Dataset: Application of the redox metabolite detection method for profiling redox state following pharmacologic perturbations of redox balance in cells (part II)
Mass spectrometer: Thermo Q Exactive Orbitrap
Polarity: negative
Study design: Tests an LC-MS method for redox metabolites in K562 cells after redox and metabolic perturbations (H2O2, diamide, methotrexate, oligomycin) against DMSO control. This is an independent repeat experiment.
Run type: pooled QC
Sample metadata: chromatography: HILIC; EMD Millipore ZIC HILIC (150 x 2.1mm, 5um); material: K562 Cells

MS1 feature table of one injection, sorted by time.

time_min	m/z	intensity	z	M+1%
12.51	122.968	9.5e4	-	-
12.51	602.922	8.7e4	1	24
12.51	158.944	6.7e4	-	-
12.51	224.916	6.0e4	-	-
12.51	367.053	5.7e4	-	-
12.54	308.058	6.1e4	-	-
12.54	390.982	6.1e4	-	-
12.58	114.056	1.6e5	-	-
12.58	244.997	1.3e5	-	-
12.58	169.124	7.4e4	-	-
12.62	100.986	2.6e5	-	-
12.62	297.048	1.9e5	-	-
12.62	115.040	1.7e5	-	-
12.62	458.949	1.4e5	-	-
12.62	395.969	1.3e5	-	-
12.62	399.011	1.2e5	-	-
12.62	310.979	1.0e5	-	-
12.62	252.468	9.7e4	-	-
12.62	297.912	8.1e4	-	-
12.62	253.217	7.2e4	-	-
12.65	422.088	5.2e5	1	6
12.65	259.961	2.3e5	-	-
12.65	293.937	1.7e5	-	-
12.65	362.993	1.1e5	-	-
12.65	415.923	1.0e5	-	-
12.65	480.931	8.7e4	-	-
12.65	251.970	8.6e4	-	-
12.69	197.971	5.2e5	-	-
12.69	198.019	4.1e5	-	-
12.69	73.030	3.9e5	-	-
12.69	633.924	1.4e5	-	-
12.69	411.997	1.4e5	1	6
12.69	239.060	1.3e5	-	-
12.69	557.863	8.9e4	-	-
12.69	461.904	8.8e4	-	-
12.72	458.903	7.5e5	1	17
12.72	198.061	6.3e5	-	-
12.72	197.969	5.8e5	-	-
12.72	98.490	5.7e5	-	-
12.72	538.922	4.1e5	-	-
12.72	124.987	2.4e5	-	-
12.72	201.986	2.3e5	-	-
12.72	251.962	1.7e5	-	-
12.72	317.937	1.6e5	-	-
12.72	94.993	1.5e5	-	-
12.72	110.000	1.4e5	-	-
12.72	640.945	1.4e5	-	-
12.72	659.886	1.2e5	-	-
12.72	418.951	1.1e5	-	-
12.72	294.994	1.0e5	-	-
12.72	462.895	9.9e4	-	-
12.76	169.992	9.8e5	-	-
12.76	317.946	8.7e5	1	2
12.76	136.994	7.4e5	-	-
12.76	124.994	7.3e5	-	-
12.76	135.986	5.4e5	-	-
12.76	138.986	3.2e5	-	-
12.76	167.989	3.1e5	-	-
12.76	168.984	2.7e5	-	-
12.76	227.202	2.1e5	-	-
12.76	639.941	1.6e5	-	-
12.76	437.906	1.4e5	-	-
12.76	298.047	1.1e5	-	-
12.76	652.866	9.9e4	-	-
12.76	506.994	9.4e4	-	-
12.78	233.155	1.4e5	-	-
12.80	109.007	3.9e5	-	-
12.80	123.994	2.9e5	-	-
12.80	440.945	2.6e5	-	-
12.80	434.928	2.0e5	-	-
12.80	226.018	1.8e5	-	-
12.80	492.876	1.1e5	-	-
12.80	532.905	1.1e5	1	6
12.83	197.955	4.4e5	-	-
12.83	426.023	2.2e5	-	-
12.83	253.944	2.2e5	1	2
12.83	658.885	1.9e5	-	-
12.83	420.958	1.6e5	-	-
12.83	317.937	1.5e5	-	-
12.83	264.161	1.3e5	-	-
12.83	257.966	1.2e5	-	-
12.83	293.937	1.1e5	-	-
12.83	560.906	1.0e5	-	-
12.83	308.058	9.2e4	-	-
12.87	80.965	2.6e5	-	-
12.87	402.012	1.4e5	-	-
12.87	81.046	1.2e5	-	-
12.87	221.965	1.0e5	-	-
12.87	310.979	9.5e4	-	-
12.87	250.145	8.3e4	-	-
12.90	128.035	1.0e6	-	-
12.90	91.022	9.9e5	-	-
12.90	147.030	5.3e5	-	-
12.90	216.929	2.0e5	-	-
12.90	339.928	1.5e5	-	-
12.90	171.103	1.4e5	-	-
12.90	271.974	7.3e4	-	-
12.90	335.017	6.9e4	-	-
12.90	392.048	6.5e4	-	-
12.90	220.147	6.3e4	-	-
